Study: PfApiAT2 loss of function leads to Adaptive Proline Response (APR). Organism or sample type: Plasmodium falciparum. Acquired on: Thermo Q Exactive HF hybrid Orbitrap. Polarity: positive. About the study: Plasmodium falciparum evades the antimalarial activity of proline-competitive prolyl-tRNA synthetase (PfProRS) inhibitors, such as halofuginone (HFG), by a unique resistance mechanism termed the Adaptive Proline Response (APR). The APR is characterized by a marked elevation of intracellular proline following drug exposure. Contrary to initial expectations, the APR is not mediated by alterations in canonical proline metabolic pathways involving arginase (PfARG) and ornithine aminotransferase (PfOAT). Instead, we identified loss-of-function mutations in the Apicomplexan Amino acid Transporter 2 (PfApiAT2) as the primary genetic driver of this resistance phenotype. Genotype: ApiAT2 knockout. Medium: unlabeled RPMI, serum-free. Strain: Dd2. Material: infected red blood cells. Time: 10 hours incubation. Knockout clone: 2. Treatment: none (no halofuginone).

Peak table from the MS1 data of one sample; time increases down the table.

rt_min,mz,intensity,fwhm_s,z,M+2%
1.81,247.242,2.9e5,3,-,-
1.81,215.179,2.6e5,3,-,-
1.81,193.195,2.6e5,3,-,-
1.81,70.727,2.5e5,2,-,-
1.81,455.372,2.4e5,2,-,-
1.82,394.288,5.3e5,3,-,-
1.82,381.314,3.3e5,5,-,-
1.83,418.222,4.6e5,3,-,-
1.83,376.258,1.6e6,4,-,-
1.83,387.325,6.5e5,2,1,-
1.83,409.330,4.2e5,2,-,-
1.83,620.363,2.8e5,3,-,-
1.83,327.133,2.6e5,3,-,-
1.83,658.648,2.6e5,3,-,-
1.84,393.285,2.0e6,4,-,-
1.84,449.148,1.9e6,3,1,-
1.84,263.081,1.8e6,3,1,-
1.84,632.451,1.3e6,3,1,-
1.84,417.336,9.3e5,3,1,-
1.84,291.101,7.6e5,4,-,-
1.84,418.175,5.6e5,5,-,-
1.84,522.239,4.6e5,3,-,-
1.84,676.657,3.9e5,3,1,-
1.84,438.157,3.6e5,3,-,-
1.84,457.328,3.5e5,3,-,-
1.84,484.183,2.8e5,4,-,-
1.84,701.278,2.4e5,4,-,-
1.84,277.128,8.9e5,5,1,-
1.84,434.207,3.2e5,2,-,-
1.85,674.643,8.3e5,3,1,-
1.85,157.049,4.0e5,4,-,-
1.86,329.149,7.6e5,4,1,-
1.86,563.264,6.0e5,3,1,-
1.86,656.633,5.5e5,3,1,-
1.86,203.091,5.5e5,5,-,-
1.86,72.069,5.3e5,3,-,-
1.86,672.628,4.8e5,3,1,-
1.86,70.067,3.8e5,3,-,-
1.86,345.144,3.3e5,3,-,-
1.86,654.618,3.3e5,3,1,-
1.86,670.610,1.4e6,3,1,-
1.86,219.174,3.5e5,9,-,-
1.86,419.180,2.8e5,5,-,-
1.86,446.207,2.7e5,6,-,-
1.86,687.300,2.4e5,5,1,-
1.87,634.612,5.4e5,4,1,-
1.87,616.601,4.3e5,3,1,-
1.87,620.596,1.8e6,3,1,14
1.87,597.270,1.5e6,3,1,10
1.87,602.587,1.5e6,3,-,-
1.87,668.594,1.3e6,4,1,-
1.87,211.109,1.0e6,3,1,-
1.87,644.597,8.4e5,3,1,-
1.87,448.186,6.5e5,5,1,-
1.87,626.587,6.3e5,3,1,-
1.87,655.275,6.1e5,7,1,-
1.87,71.845,3.9e5,3,-,-
1.87,155.046,3.6e5,3,-,-
1.87,405.165,2.9e5,3,-,-
1.88,279.112,6.7e5,6,-,-
1.88,98.984,5.5e5,3,-,-
1.88,415.210,2.6e5,6,-,-
1.88,174.149,2.7e5,3,-,-
1.89,454.173,8.7e5,4,1,-
1.89,603.590,6.9e5,3,1,-
1.89,210.112,4.3e5,3,-,-
1.89,269.211,2.9e5,5,-,-
1.89,581.239,2.8e5,3,1,-
1.89,313.237,1.0e6,3,-,-
1.89,178.086,9.4e5,3,-,-
1.89,625.264,7.0e5,6,1,-
1.89,657.254,4.6e5,5,1,-
1.89,615.326,4.3e5,3,1,-
1.89,618.581,4.3e5,3,1,-
1.89,253.179,4.3e5,8,-,-
1.89,642.577,3.6e5,3,1,-
1.89,600.571,3.4e5,3,1,-
1.89,195.138,3.3e5,5,-,-
1.89,592.566,3.3e5,3,-,-
1.90,508.207,1.7e6,4,1,-
1.90,496.244,3.5e5,3,1,-
1.90,574.555,2.7e5,3,1,-
1.90,301.118,2.5e5,3,-,-
1.90,611.249,2.3e6,8,1,-
1.90,663.241,7.4e5,5,1,-
1.91,564.534,7.9e5,3,1,-
1.91,546.524,7.5e5,3,1,-
1.91,566.550,7.5e5,3,1,-
1.91,534.342,7.4e5,3,-,-
1.91,510.224,7.0e5,3,1,-
1.91,548.540,3.0e5,2,1,-
1.91,568.566,2.5e5,3,1,-
1.92,660.352,3.5e5,3,1,-
1.92,373.138,2.5e5,3,-,-
1.92,269.128,2.1e6,7,1,-
1.92,520.326,1.2e6,3,1,-
1.92,556.441,8.1e5,2,1,-
1.92,484.163,4.1e5,5,1,-
1.92,558.485,3.6e5,2,1,-
1.92,303.289,3.3e5,2,-,-
